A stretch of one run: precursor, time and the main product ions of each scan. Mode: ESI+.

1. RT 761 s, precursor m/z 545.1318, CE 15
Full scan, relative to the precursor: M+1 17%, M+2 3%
low, up to 5%: [485.1084 376.8009 281.1379 267.0475 204.1147 203.1034 188.0933 186.0855 166.0966 136.0635 129.1011]
mid, 5 to 25%: [123.8518 115.9377]
top, over 60%: [545.1323]

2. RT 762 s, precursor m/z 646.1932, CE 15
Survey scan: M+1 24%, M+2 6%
low, up to 5%: [639.3058 631.9306 611.9774 544.2916 508.0047 414.2800 226.1193 181.0635 136.0630 132.0474]
mid, 5 to 25%: [527.1594 241.0801 195.0777]
top, over 60%: [142.0271]

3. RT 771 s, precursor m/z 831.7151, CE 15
mid, 5 to 25%: [830.0095 820.0468 819.9749 788.0895 341.0150 326.9660 282.0535 120.0821]
high, 25 to 60%: [356.0691 266.9980 221.0869 207.0326]
top, over 60%: [355.0680 281.0509]

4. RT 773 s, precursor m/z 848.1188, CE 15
high, 25 to 60%: [844.1797 828.8303 809.2933 804.1841 801.3061 780.3596 777.2046 488.4808 193.0958 159.0903 136.0762 129.1028]
top, over 60%: [543.7935 120.0819]

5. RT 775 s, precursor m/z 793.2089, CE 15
high, 25 to 60%: [659.6044 136.0746]
top, over 60%: [791.3940 791.2952 788.8311 787.2921 780.9946 765.2437 751.7988 594.2653 184.0740 129.1040 120.0819 110.0708]

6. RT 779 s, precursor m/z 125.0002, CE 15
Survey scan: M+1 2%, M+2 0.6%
high, 25 to 60%: [124.9730]
top, over 60%: [124.9995]

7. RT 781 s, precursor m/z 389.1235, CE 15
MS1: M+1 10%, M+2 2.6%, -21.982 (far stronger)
low, up to 5%: [110.0611]
mid, 5 to 25%: [251.0952 222.9343 214.1296 180.8137 180.1042 130.0863 129.1264 128.0707 108.0533 104.1070]
high, 25 to 60%: [225.1225]
top, over 60%: [206.0553 146.9820]

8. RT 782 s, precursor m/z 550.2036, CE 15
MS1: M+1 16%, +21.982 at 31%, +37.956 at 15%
low, up to 5%: [368.1492 368.1365 198.0904 186.0780]
mid, 5 to 25%: [367.1394 185.0783 125.0004 104.1076]
top, over 60%: [184.0735]

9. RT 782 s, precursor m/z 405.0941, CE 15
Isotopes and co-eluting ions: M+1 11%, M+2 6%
low, up to 5%: [350.0204 312.1734 292.1367 258.1830 231.0406 223.0323 202.9562 109.0757]
mid, 5 to 25%: [299.0269 224.0269 144.9801]
high, 25 to 60%: [162.9566]
top, over 60%: [222.0297 104.1074]

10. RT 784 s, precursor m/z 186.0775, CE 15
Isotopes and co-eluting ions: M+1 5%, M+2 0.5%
low, up to 5%: [186.0751 176.9635 168.0611 158.9489 140.9427 104.1060 99.9883]
mid, 5 to 25%: [120.0258 105.1120 100.9888]
high, 25 to 60%: [167.0665 127.0047]
top, over 60%: [126.0047 125.0000]

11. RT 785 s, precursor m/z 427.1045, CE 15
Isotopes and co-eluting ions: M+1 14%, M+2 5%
low, up to 5%: [246.9221 245.0458 200.7999 138.9960 107.1280]
mid, 5 to 25%: [350.0219 246.0386 245.0372 222.2398 166.9560 158.9512]
high, 25 to 60%: [184.9666 136.0633]
top, over 60%: [244.0396]

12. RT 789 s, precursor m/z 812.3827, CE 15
high, 25 to 60%: [800.4011 686.3628 424.2062 227.1685 195.0762 101.0717]
top, over 60%: [799.1337 751.3774 701.1799 184.0712 136.0630 129.1019 120.0820 110.0706]

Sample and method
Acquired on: Waters SYNAPT G2-S
